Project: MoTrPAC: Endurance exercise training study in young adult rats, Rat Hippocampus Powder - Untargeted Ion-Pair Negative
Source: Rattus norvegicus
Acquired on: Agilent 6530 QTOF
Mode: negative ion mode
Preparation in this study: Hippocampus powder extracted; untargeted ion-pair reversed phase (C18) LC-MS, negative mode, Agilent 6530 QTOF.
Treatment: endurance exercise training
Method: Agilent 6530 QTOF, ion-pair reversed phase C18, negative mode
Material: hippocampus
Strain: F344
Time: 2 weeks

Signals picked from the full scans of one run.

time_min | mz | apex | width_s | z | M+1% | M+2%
2.40 | 448.194 | 1.4e3 | 5 | - | - | -
2.40 | 111.021 | 1.4e3 | 9 | - | - | -
2.40 | 523.055 | 1.3e3 | 8 | - | - | -
2.40 | 325.986 | 1.3e3 | 10 | - | - | -
2.40 | 543.124 | 1.2e3 | 9 | - | - | -
2.40 | 637.239 | 1.2e3 | 11 | - | - | -
2.40 | 570.137 | 1.2e3 | 6 | - | - | -
2.40 | 517.140 | 1.2e3 | 12 | - | - | -
2.40 | 696.199 | 1.2e3 | 7 | - | - | -
2.40 | 100.934 | 1.1e3 | 17 | - | - | -
2.40 | 342.988 | 1.1e3 | 10 | - | - | -
2.40 | 753.327 | 1.1e3 | 6 | - | - | -
2.41 | 631.220 | 4.2e3 | 9 | 1 | 29 | -
2.41 | 130.944 | 3.9e3 | 23 | - | - | -
2.41 | 402.159 | 3.7e3 | 11 | - | - | -
2.41 | 625.201 | 3.5e3 | 10 | 1 | 41 | -
2.41 | 643.174 | 2.6e3 | 10 | - | - | -
2.41 | 564.182 | 2.5e3 | 8 | - | - | -
2.41 | 543.199 | 2.0e3 | 9 | - | - | -
2.41 | 115.921 | 1.8e3 | 13 | - | - | -
2.41 | 536.058 | 1.7e3 | 11 | - | - | -
2.41 | 569.186 | 1.5e3 | 7 | - | - | -
2.41 | 569.092 | 1.4e3 | 8 | - | - | -
2.41 | 412.112 | 1.4e3 | 10 | - | - | -
2.41 | 428.075 | 1.3e3 | 11 | - | - | -
2.41 | 458.245 | 1.2e3 | 8 | - | - | -
2.41 | 446.066 | 1.2e3 | 26 | - | - | -
2.41 | 379.174 | 1.2e3 | 9 | - | - | -
2.41 | 417.067 | 1.1e3 | 11 | - | - | -
2.41 | 453.192 | 1.1e3 | 8 | - | - | -
2.41 | 585.097 | 1.1e3 | 10 | - | - | -
2.41 | 807.174 | 1.1e3 | 6 | - | - | -
2.43 | 478.142 | 4.5e3 | 11 | 1 | 42 | -
2.43 | 472.126 | 3.3e3 | 13 | - | - | -
2.43 | 540.043 | 2.5e3 | 9 | - | - | -
2.43 | 534.078 | 2.5e3 | 13 | - | - | -
2.43 | 117.929 | 2.3e3 | 16 | - | - | -
2.43 | 543.051 | 2.3e3 | 11 | 1 | 44 | -
2.43 | 647.183 | 2.0e3 | 9 | 1 | 63 | -
2.43 | 572.100 | 2.0e3 | 12 | - | - | -
